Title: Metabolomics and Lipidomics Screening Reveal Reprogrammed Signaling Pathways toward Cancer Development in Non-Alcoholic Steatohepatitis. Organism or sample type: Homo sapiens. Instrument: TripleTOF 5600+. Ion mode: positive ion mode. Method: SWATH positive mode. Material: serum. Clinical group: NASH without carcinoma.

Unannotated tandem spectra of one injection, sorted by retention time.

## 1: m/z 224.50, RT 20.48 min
149.024 100
205.160 83
220.181 26
159.067 24
119.085 23
219.175 23
91.053 21
79.053 21
217.108 21
206.163 19
153.088 16
129.069 15
133.102 15
145.101 14
147.084 14
189.166 14
121.029 14
95.084 13
131.083 13
55.053 12
81.070 12
73.064 11

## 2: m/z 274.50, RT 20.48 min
149.023 100
150.025 9
237.222 8
219.210 8
269.248 7
205.086 6
256.300 6
270.271 6
121.101 4
57.069 4
135.117 4
95.084 4
81.069 3
69.070 3
123.117 3
83.084 3
121.027 3
263.234 2
67.053 2
97.101 2
55.053 2

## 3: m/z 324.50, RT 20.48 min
269.244 100
319.297 87
129.018 52
185.081 47
237.222 44
304.297 44
139.000 42
309.239 40
95.085 32
219.210 30
81.069 30
157.011 29
281.248 27
321.238 27
147.078 26
121.098 25
320.296 25
317.117 24
109.099 24
131.087 24
133.095 23
161.134 23

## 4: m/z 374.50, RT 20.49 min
185.082 100
129.018 66
149.022 54
195.122 43
259.153 38
333.276 29
357.275 27
363.301 27
365.279 25
369.166 25
105.070 23
360.360 23
355.068 20
339.284 18
133.087 17
341.274 17
266.998 17
361.224 17
347.298 15
151.105 15
319.265 14
372.240 14

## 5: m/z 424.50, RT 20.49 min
185.082 100
129.019 68
157.014 47
259.155 47
139.004 45
186.085 43
329.162 36
217.035 31
273.099 28
361.224 27
213.077 25
403.236 22
330.167 14
260.158 11
269.141 11
111.008 11
415.244 10
362.227 9
413.341 8
404.239 7
257.072 7
365.194 7

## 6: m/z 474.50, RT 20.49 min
447.349 100
429.338 88
465.359 82
105.070 78
431.352 53
411.330 48
433.356 46
463.341 45
467.371 44
415.356 42
449.361 41
281.248 36
466.365 36
279.232 36
401.337 34
430.339 33
387.327 33
448.351 30
405.338 29
413.337 27
445.125 25
450.367 25

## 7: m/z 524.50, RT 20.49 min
489.226 100
503.313 72
105.069 50
507.359 45
490.230 43
249.111 38
505.329 36
501.391 32
369.169 28
504.316 27
509.382 23
508.372 22
521.321 19
510.392 19
281.051 17
506.332 15
519.396 15
512.410 14
519.308 14
513.357 13
473.357 13
491.229 13

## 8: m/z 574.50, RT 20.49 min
556.438 100
557.369 91
559.381 52
562.335 51
571.342 46
558.374 45
563.339 41
555.360 39
551.383 37
569.323 36
561.394 34
550.630 33
553.411 31
539.413 30
517.390 26
565.343 26
557.449 26
535.395 23
559.464 22
564.354 22
533.388 20
561.292 20

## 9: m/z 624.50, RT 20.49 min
610.182 100
621.398 86
611.188 55
355.070 53
612.182 46
605.419 43
617.412 35
609.456 35
600.469 34
619.480 32
622.404 29
603.419 24
356.072 24
601.467 23
613.182 22
615.458 21
184.075 21
619.407 20
616.181 20
620.394 18
221.086 17
601.377 17

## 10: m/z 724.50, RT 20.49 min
714.535 100
184.074 52
715.536 48
711.485 32
716.532 18
719.485 13
706.543 12
712.479 12
697.510 12
717.540 10
703.557 9
157.122 8
709.459 8
702.531 8
713.435 8
652.411 7
707.527 6
715.438 6
704.563 6
701.430 6
722.501 5
705.438 5

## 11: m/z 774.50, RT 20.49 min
758.566 100
759.570 54
184.073 43
760.581 39
761.582 17
185.076 6
756.543 5
768.586 5
770.507 5
762.584 4
757.565 4
766.568 4
737.457 3
772.566 3
769.586 3
758.212 3
739.466 2
754.526 2

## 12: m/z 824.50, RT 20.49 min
441.186 100
425.212 30
442.192 27
808.586 22
810.601 17
443.189 15
806.560 14
809.581 14
184.072 13
820.530 13
811.599 12
821.518 10
822.523 9
403.234 9
807.566 8
426.218 8
804.546 6
805.549 3
812.549 3
329.160 3
444.192 2
813.514 2
